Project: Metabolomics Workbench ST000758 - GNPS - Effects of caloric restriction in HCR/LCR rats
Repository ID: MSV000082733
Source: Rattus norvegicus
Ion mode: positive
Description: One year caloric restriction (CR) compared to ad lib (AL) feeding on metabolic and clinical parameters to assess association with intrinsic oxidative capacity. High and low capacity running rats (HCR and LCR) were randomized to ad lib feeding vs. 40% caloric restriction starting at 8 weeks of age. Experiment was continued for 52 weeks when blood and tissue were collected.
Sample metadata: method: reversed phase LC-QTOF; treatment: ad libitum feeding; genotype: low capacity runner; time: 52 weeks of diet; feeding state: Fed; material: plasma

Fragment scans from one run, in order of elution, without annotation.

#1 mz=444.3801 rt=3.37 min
peaks <- data.frame(mz = c(59.0631, 184.0728, 193.1936, 233.1514, 309.2104, 310.2154, 315.1785, 323.2265, 324.2271, 333.1723, 341.2378, 342.2411, 353.2705, 384.2514, 384.3298, 409.3670, 426.3249, 427.3169, 427.3466, 427.3753, 427.3982, 444.3773),
  I = c(54, 7, 3, 4, 3, 4, 7, 4, 27, 3, 6, 10, 3, 8, 4, 4, 3, 5, 4, 2, 3, 100))

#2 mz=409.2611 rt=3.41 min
peaks <- data.frame(mz = c(71.0871, 113.1353, 149.0238, 150.0262, 167.0350, 168.0372, 262.1547, 279.1588, 280.1646, 349.2398, 367.2506, 391.3501, 392.2869, 409.2570),
  I = c(4, 4, 100, 40, 20, 7, 6, 7, 8, 40, 7, 4, 81, 27))

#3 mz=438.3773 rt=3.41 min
peaks <- data.frame(mz = c(59.0629, 88.1128, 89.0585, 133.0864, 149.0238, 151.0977, 177.1102, 184.0728, 195.1234, 227.1842, 239.1478, 256.9622, 257.9687, 285.1653, 336.0290, 397.2956, 403.2629, 420.3647, 421.2636, 421.3042, 421.3512, 438.3767),
  I = c(5, 4, 12, 24, 7, 5, 11, 14, 6, 3, 96, 5, 6, 4, 5, 28, 5, 3, 6, 6, 69, 100))

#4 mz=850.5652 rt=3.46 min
peaks <- data.frame(mz = c(184.0714, 219.1711, 552.3455, 573.4951, 580.3395, 597.3517, 597.3751, 630.2982, 667.4544, 759.4627, 770.5167, 791.4333, 798.5047, 814.5632, 815.5338, 832.5450, 833.5284, 833.5662, 850.5651),
  I = c(7, 2, 2, 3, 3, 5, 2, 3, 3, 6, 4, 4, 3, 3, 49, 6, 3, 2, 100))

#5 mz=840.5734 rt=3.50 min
peaks <- data.frame(mz = c(184.0735, 672.4224, 804.5499, 822.5638, 840.5717),
  I = c(22, 13, 60, 87, 100))

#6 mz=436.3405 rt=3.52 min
peaks <- data.frame(mz = c(55.0609, 57.0702, 149.0235, 167.0367, 184.0765, 195.1122, 383.3235, 391.2870, 391.3134, 401.2505, 401.3418, 419.3121, 419.3802, 436.3414),
  I = c(3, 2, 61, 16, 19, 8, 34, 57, 6, 6, 5, 9, 12, 100))

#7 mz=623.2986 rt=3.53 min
peaks <- data.frame(mz = c(59.0644, 89.1216, 184.0734, 240.9851, 310.8784, 340.3259, 383.3307, 415.0144, 438.3211, 506.3703, 519.2436, 561.2010, 563.2239, 563.2424, 563.3663, 565.3763, 592.2395, 606.3895, 623.2998),
  I = c(15, 1, 1, 3, 2, 4, 4, 7, 2, 3, 4, 4, 1, 4, 1, 5, 5, 1, 100))

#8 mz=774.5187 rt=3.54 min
peaks <- data.frame(mz = c(149.0240, 184.0724, 279.1627, 367.2171, 367.3583, 371.2403, 383.3318, 384.2763, 384.3292, 384.3463, 391.2828, 641.5131, 712.3646, 714.4944, 715.4794, 738.4974, 756.4647, 756.4868, 756.5244, 756.5654, 757.5228),
  I = c(5, 80, 5, 8, 23, 5, 22, 6, 25, 11, 14, 6, 4, 36, 4, 29, 7, 7, 100, 12, 9))

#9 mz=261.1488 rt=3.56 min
peaks <- data.frame(mz = c(56.9673, 71.9518, 98.9772, 99.9792, 101.0079, 116.9852, 140.0016, 141.0044, 141.0373, 158.9947, 159.0350, 159.0503, 159.9969, 160.0364, 177.0068, 177.0463, 178.0497, 200.0249, 200.9760, 201.0286, 201.0660, 220.0523),
  I = c(5, 4, 100, 23, 11, 9, 14, 24, 7, 28, 19, 4, 43, 25, 8, 10, 11, 8, 5, 11, 8, 7))

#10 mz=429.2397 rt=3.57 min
peaks <- data.frame(mz = c(59.0656, 71.0877, 88.1117, 125.0012, 161.1346, 163.1104, 184.0737, 237.0770, 309.0444, 333.1680, 341.0251, 356.2532, 369.0907, 369.1931, 383.3248, 397.3174, 397.3455, 411.3019, 411.3676, 412.2655, 412.3300, 429.2383),
  I = c(2, 1, 1, 1, 1, 1, 6, 1, 3, 2, 1, 1, 1, 5, 3, 1, 1, 3, 1, 1, 1, 100))

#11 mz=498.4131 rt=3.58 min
peaks <- data.frame(mz = c(177.0911, 385.3449, 399.3603, 403.3599, 417.3643, 427.3549, 445.3658, 463.3774, 498.4111),
  I = c(14, 4, 7, 10, 6, 8, 51, 100, 11))

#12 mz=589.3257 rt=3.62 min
peaks <- data.frame(mz = c(59.0629, 59.0864, 383.3271, 384.3414, 421.1242, 476.3429, 589.3226),
  I = c(13, 1, 6, 4, 1, 1, 100))
